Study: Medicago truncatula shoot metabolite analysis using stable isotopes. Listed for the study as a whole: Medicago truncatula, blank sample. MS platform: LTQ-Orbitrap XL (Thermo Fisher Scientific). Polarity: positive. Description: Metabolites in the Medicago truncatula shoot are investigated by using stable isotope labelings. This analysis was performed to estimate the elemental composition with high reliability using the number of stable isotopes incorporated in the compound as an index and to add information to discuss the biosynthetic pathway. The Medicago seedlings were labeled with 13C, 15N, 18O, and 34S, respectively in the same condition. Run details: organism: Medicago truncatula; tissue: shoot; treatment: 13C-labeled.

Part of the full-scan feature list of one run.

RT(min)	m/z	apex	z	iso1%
20.13	403.228	1.6e5	-	-
20.13	401.222	1.6e5	-	-
20.13	406.239	1.2e5	-	-
20.13	404.232	1.2e5	-	-
20.17	451.240	5.0e5	-	-
20.17	453.247	2.2e5	1	25
20.17	238.129	1.7e5	-	-
20.17	445.172	1.6e5	-	-
20.17	239.133	1.6e5	-	-
20.17	472.219	1.5e5	-	-
20.17	446.175	1.5e5	-	-
20.17	473.222	1.5e5	-	-
20.17	444.169	1.4e5	-	-
20.17	447.179	1.3e5	-	-
20.17	447.227	1.3e5	-	-
20.17	237.126	1.3e5	-	-
20.17	236.123	1.2e5	-	-
20.21	683.293	2.2e5	-	-
20.21	684.296	1.6e5	1	67
20.23	307.093	6.1e5	-	-
20.23	280.177	1.9e5	-	-
20.23	279.174	1.8e5	-	-
20.23	318.130	1.6e5	-	-
20.23	278.171	1.4e5	-	-
20.26	419.288	5.7e5	-	-
20.26	238.201	3.3e5	-	-
20.26	418.285	3.3e5	-	-
20.26	450.329	3.2e5	-	-
20.26	451.333	3.0e5	-	-
20.26	427.253	2.9e5	-	-
20.26	426.250	2.8e5	-	-
20.26	428.257	2.8e5	-	-
20.26	239.205	2.5e5	-	-
20.26	416.278	2.2e5	-	-
20.26	417.281	2.2e5	-	-
20.26	415.274	2.1e5	-	-
20.26	448.323	2.1e5	-	-
20.26	214.171	1.9e5	-	-
20.26	412.264	1.9e5	-	-
20.26	414.271	1.9e5	-	-
20.26	429.260	1.7e5	-	-
20.26	406.275	1.6e5	-	-
20.26	319.133	1.6e5	-	-
20.26	437.821	1.6e5	2	63
20.26	452.336	1.6e5	-	-
20.26	404.268	1.5e5	-	-
20.26	411.261	1.5e5	-	-
20.26	418.203	1.5e5	-	-
20.26	243.128	1.4e5	2	44
20.26	437.319	1.3e5	-	-
20.26	424.244	1.3e5	-	-
20.26	241.623	1.2e5	-	-
20.26	436.316	1.2e5	-	-
20.26	419.206	1.2e5	-	-
20.26	320.137	1.2e5	-	-
20.29	222.198	5.3e5	-	-
20.29	217.181	4.6e5	-	-
20.29	216.177	2.7e5	-	-
20.29	449.326	2.7e5	-	-
20.29	237.198	2.5e5	-	-
20.29	212.164	2.0e5	-	-
20.29	425.247	2.0e5	-	-
20.29	215.174	2.0e5	-	-
20.29	213.167	2.0e5	-	-
20.29	209.154	1.9e5	-	-
20.29	236.195	1.9e5	-	-
20.29	405.271	1.8e5	-	-
20.29	413.268	1.8e5	-	-
20.29	242.626	1.7e5	-	-
20.29	345.145	1.6e5	-	-
20.29	211.161	1.5e5	-	-
20.29	210.157	1.5e5	-	-
20.29	242.124	1.3e5	-	-
20.32	160.170	1.6e5	-	-
20.32	469.279	1.6e5	-	-
20.32	470.283	1.5e5	-	-
20.35	347.184	6.0e5	-	-
20.35	348.188	5.9e5	-	-
20.35	349.191	4.1e5	1	19
20.35	346.181	3.9e5	-	-
20.35	345.177	2.2e5	-	-
20.35	352.140	2.2e5	-	-
20.35	353.143	2.0e5	-	-
20.35	358.199	1.2e5	-	-
20.39	399.242	6.3e5	-	-
20.39	236.186	5.7e5	-	-
20.39	235.183	5.4e5	-	-
20.39	398.239	4.7e5	-	-
20.39	237.189	4.6e5	-	-
20.39	397.236	4.2e5	-	-
20.39	234.179	3.9e5	-	-
20.39	396.232	3.8e5	-	-
20.39	395.229	3.6e5	-	-
20.39	394.225	3.5e5	-	-
20.39	425.238	3.4e5	-	-
20.39	424.234	3.0e5	-	-
20.39	393.222	2.9e5	-	-
20.39	423.231	2.5e5	-	-
20.39	233.176	2.3e5	-	-
20.39	426.241	2.3e5	-	-
